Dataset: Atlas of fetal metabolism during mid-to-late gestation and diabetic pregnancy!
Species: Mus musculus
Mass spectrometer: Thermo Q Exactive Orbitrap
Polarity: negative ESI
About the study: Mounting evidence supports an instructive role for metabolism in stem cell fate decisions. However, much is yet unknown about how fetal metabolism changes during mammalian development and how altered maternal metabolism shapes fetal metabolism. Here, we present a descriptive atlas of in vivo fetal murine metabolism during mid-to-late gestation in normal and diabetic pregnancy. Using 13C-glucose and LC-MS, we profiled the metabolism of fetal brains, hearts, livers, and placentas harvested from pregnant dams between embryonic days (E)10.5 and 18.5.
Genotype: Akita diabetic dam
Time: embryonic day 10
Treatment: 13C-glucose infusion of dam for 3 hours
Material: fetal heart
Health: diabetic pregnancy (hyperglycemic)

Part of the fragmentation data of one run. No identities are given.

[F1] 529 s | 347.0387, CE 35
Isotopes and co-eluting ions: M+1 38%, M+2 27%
78.958 100
78.978 5
96.968 32
97.907 4
122.156 5
135.030 18
182.844 5
211.000 6
313.022 4

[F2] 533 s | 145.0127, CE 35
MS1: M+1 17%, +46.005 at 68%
56.994 4
57.033 10
71.012 3
73.028 16
83.049 6
99.007 4
101.023 100
101.059 9
102.026 11
102.055 3
145.013 12

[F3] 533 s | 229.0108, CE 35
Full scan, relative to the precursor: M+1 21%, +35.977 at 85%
78.958 54
96.968 100
130.997 4
138.979 11

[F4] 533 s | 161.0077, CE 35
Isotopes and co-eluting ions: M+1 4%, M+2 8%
72.992 100
87.007 5
117.018 9
161.008 40

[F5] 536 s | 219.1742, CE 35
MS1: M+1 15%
78.957 5
96.968 1
219.174 100

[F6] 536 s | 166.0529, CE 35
68.994 29
79.029 13
79.956 39
80.964 18
94.028 4
95.024 2
122.023 47
123.011 5
123.019 20
148.990 2
166.053 100

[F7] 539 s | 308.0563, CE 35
78.958 18
96.968 100

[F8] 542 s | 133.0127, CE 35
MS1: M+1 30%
71.012 47
72.016 4
72.992 9
78.957 4
89.023 7
96.968 20
115.002 100
116.005 15
133.013 39

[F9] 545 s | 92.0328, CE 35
73.010 6
74.990 5
75.989 9
92.033 100

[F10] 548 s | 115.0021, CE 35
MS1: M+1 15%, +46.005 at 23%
68.994 5
71.012 100
71.049 5
72.016 5
115.002 9

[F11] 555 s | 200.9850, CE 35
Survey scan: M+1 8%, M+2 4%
79.956 6
93.033 12
156.995 100
200.985 38

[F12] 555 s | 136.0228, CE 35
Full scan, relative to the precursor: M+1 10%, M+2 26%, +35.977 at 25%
73.019 33
73.995 5
74.023 10
74.998 4
75.007 4
78.958 53
91.029 4
93.033 9
96.968 7
109.941 26
118.012 100
118.950 5
119.015 7
136.023 41

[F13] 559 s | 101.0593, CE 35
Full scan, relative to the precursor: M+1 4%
57.033 16
59.012 100
59.049 4
60.008 9

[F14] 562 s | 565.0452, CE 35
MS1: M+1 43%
78.958 100
96.968 62
111.019 11
135.028 7
138.979 7
150.979 8
158.924 19
176.935 4
192.989 4
211.000 17
241.011 23
272.957 18
280.022 11
305.017 5
320.978 7
323.028 55
384.985 8
500.151 3

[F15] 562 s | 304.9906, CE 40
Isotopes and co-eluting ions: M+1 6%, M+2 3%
55.080 14
74.023 12
75.008 36
87.007 68
108.012 13
117.884 13
125.107 18
128.034 33
135.028 100
136.032 13
137.033 73
143.045 61
145.097 22
147.030 16

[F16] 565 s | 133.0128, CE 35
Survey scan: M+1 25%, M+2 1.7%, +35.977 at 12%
71.012 46
72.016 4
72.992 9
89.023 7
115.002 100
116.006 16
133.013 38

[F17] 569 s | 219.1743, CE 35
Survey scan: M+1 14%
219.076 1
219.131 1
219.174 100
219.208 1
219.258 1

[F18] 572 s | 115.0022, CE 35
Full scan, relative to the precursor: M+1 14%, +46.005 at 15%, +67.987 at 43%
68.994 9
71.012 100
71.049 16
97.028 5
98.023 4
115.003 8

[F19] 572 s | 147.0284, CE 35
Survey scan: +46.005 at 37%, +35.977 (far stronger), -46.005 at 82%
75.007 35
85.028 50
87.007 94
147.028 100

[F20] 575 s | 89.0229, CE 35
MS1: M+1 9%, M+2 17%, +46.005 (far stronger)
56.928 2
59.013 3
60.992 2
66.076 2
71.012 3
73.983 2
89.023 100

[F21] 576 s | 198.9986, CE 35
58.992 22
67.017 22
68.994 26
78.958 29
83.012 45
96.959 5
111.007 35
111.019 13
128.995 100
146.986 13
154.997 3

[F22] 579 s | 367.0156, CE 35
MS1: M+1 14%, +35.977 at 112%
78.958 39
91.122 3
95.024 33
96.968 7
139.013 100

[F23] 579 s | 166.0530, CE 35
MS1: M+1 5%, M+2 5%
68.994 16
79.956 33
80.964 3
87.007 2
94.028 1
122.031 3
166.053 100

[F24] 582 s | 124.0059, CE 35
79.956 46
124.006 100

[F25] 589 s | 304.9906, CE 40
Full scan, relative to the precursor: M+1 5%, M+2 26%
59.993 6
78.958 8
87.007 24
87.044 7
96.958 12
96.968 18
98.955 9
121.039 100
122.023 31
129.018 11
135.028 14
137.034 18
143.045 24
145.097 49
149.161 8
165.029 59

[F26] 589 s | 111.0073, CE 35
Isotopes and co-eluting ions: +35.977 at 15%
62.511 5
68.994 100
89.994 5
103.490 6

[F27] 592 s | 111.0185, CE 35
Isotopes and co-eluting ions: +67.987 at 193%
67.018 28
67.029 100
78.958 16
80.964 24
83.013 16
102.031 17
111.019 80

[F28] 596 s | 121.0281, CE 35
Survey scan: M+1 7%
55.912 1
79.956 1
93.033 9
94.991 1
108.020 2
121.028 100

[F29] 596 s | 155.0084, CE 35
67.018 17
67.029 71
78.957 100
83.012 17
96.968 23
110.991 4
111.019 71
135.995 3
155.009 6

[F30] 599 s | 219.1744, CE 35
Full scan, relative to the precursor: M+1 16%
78.958 1
200.902 1
219.174 100

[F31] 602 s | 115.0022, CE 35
55.000 4
59.012 4
68.994 10
71.012 100
71.049 9
115.002 9

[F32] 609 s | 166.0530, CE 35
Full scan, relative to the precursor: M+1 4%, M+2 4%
68.994 17
79.956 35
80.964 3
87.007 2
122.023 1
166.053 100

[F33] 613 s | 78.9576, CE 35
78.918 1
78.936 1
78.958 100

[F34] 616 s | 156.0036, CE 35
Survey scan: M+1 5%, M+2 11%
78.958 9
79.956 17
90.970 4
94.004 4
95.013 9
112.014 100
113.060 5

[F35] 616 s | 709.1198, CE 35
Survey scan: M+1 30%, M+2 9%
74.023 15
86.023 6
96.959 43
128.034 77
143.045 94
145.060 5
146.045 5
160.006 38
166.097 6
169.061 5
177.033 12
179.045 32
185.056 10
197.056 11
210.088 35
228.099 5
254.077 57
272.088 87
288.065 13
304.060 13
306.075 100
394.331 5

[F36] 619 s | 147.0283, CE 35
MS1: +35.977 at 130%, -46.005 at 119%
70.033 34
85.028 33
87.007 75
128.837 37
129.018 43
147.028 100

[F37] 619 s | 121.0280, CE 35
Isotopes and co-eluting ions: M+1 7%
93.033 11
94.028 2
94.991 2
108.020 3
121.028 100

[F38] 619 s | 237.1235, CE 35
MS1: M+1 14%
78.958 3
79.956 5
94.979 28
138.969 100
139.972 4
166.053 21
193.133 6
237.124 44

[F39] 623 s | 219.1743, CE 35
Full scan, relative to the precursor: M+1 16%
96.959 6
98.954 4
98.962 1
176.009 1
219.174 100

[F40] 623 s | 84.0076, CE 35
61.799 98
67.665 100

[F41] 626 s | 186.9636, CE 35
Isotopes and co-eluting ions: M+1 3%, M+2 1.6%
60.992 9
88.987 100

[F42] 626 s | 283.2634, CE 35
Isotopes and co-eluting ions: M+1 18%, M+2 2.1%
134.088 1
283.264 100

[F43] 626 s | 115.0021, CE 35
59.012 4
68.994 10
71.012 100
71.049 12
97.028 7
115.003 12

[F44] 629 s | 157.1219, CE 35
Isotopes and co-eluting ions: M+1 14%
63.037 2
67.070 2
78.958 3
86.023 26
87.919 2
90.970 3
113.059 9
114.018 5
157.122 100

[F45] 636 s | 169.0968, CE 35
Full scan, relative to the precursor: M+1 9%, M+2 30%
63.908 5
78.958 100
105.995 5
125.096 12
142.122 5
169.097 51

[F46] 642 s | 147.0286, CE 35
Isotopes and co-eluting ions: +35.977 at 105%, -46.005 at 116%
71.012 56
73.063 30
85.028 55
87.007 53
115.003 75
147.028 100

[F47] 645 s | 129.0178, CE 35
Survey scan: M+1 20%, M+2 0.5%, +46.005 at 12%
58.992 23
68.994 22
85.028 100
86.031 10
129.017 8

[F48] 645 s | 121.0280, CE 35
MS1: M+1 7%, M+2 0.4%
56.068 1
93.033 10
94.992 4
108.020 2
121.028 100

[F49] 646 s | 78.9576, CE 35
78.917 1
78.936 1
78.958 100

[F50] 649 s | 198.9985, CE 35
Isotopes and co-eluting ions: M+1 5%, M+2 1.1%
58.992 26
68.013 58
68.994 23
78.958 20
96.959 3
111.019 33
128.995 100
146.986 14
155.008 39

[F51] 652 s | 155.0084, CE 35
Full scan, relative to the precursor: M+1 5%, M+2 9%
68.013 83
75.007 25
78.957 4
83.024 21
96.959 100
111.007 4
111.019 29
155.008 25

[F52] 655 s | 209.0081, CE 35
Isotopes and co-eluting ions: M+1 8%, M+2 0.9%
121.028 100
147.007 17
165.018 24
190.998 4

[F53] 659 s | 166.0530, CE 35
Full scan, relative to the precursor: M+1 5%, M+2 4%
68.994 12
79.956 35
80.964 3
94.979 3
122.966 2
166.053 100

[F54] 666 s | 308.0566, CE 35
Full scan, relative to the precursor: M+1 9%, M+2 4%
78.958 17
96.968 100
166.053 12

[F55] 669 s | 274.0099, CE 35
111.950 56
154.061 100
187.013 60
230.019 83

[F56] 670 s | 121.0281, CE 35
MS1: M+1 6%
59.916 1
93.033 11
94.991 5
108.020 2
121.028 100

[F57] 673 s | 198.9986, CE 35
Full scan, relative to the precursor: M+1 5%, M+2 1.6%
58.992 23
68.994 19
78.958 31
111.019 14
111.044 4
112.003 8
128.995 100
146.986 15
155.009 4
155.993 19
176.941 5
198.999 3

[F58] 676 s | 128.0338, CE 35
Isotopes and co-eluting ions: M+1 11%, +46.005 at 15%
58.992 99
68.994 100
85.028 30
99.939 6
128.034 75

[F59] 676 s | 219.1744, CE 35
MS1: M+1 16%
78.958 1
219.174 100

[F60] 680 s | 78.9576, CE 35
78.917 1
78.937 1
78.958 100

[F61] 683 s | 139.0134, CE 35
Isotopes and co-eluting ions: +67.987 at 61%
56.994 9
68.013 38
73.028 11
74.992 97
78.957 100
122.905 13
128.092 13

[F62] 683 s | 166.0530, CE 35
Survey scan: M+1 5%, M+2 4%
68.994 12
79.956 34
80.964 3
94.979 1
122.023 3
122.966 2
140.977 1
166.053 100

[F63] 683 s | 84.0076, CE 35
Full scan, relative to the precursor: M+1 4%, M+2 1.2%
55.630 100
61.634 80
70.964 85
71.602 78
81.506 86
